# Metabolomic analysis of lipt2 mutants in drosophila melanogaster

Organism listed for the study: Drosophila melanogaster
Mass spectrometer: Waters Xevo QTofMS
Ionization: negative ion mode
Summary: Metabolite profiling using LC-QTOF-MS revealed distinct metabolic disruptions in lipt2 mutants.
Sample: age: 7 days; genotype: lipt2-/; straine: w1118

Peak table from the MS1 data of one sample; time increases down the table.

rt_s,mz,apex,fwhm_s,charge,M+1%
604,159.058,6.1e0,4,-,-
604,170.839,4.1e0,6,-,-
605,191.089,1.3e1,9,-,-
605,102.953,1.2e1,5,-,-
605,120.927,8.3e0,10,-,-
605,174.080,5.1e0,10,-,-
606,99.048,1.0e1,6,-,-
606,115.009,4.1e0,8,-,-
606,87.046,1.2e1,12,-,-
606,147.062,4.8e0,6,-,-
606,258.057,3.0e0,4,-,-
607,238.994,1.2e1,8,-,-
608,129.017,1.1e1,3,-,-
608,134.898,5.1e0,8,-,-
610,202.987,1.4e1,4,-,-
610,94.928,7.1e0,4,-,-
610,199.806,5.1e0,7,-,-
610,117.017,6.1e0,8,-,-
610,224.979,5.1e0,5,-,-
611,129.090,1.4e1,6,-,-
612,171.066,7.1e0,13,-,-
613,120.930,7.6e0,5,-,-
613,105.017,7.1e0,8,-,-
613,158.598,3.0e0,4,-,-
613,182.076,3.0e0,4,-,-
614,200.096,1.8e1,10,-,-
614,183.087,3.0e0,8,-,-
615,72.942,2.8e1,11,-,-
615,144.974,1.4e1,22,-,-
616,142.019,1.9e1,19,-,-
616,151.037,1.0e1,8,-,-
616,91.004,3.0e0,5,-,-
618,426.018,7.1e0,12,-,-
619,161.081,9.1e0,8,-,-
619,99.047,6.6e0,6,-,-
619,101.022,5.6e0,8,-,-
619,215.015,5.1e0,6,-,-
619,100.932,1.7e1,10,1,12
619,202.095,1.1e1,10,-,-
620,87.041,7.1e0,6,-,-
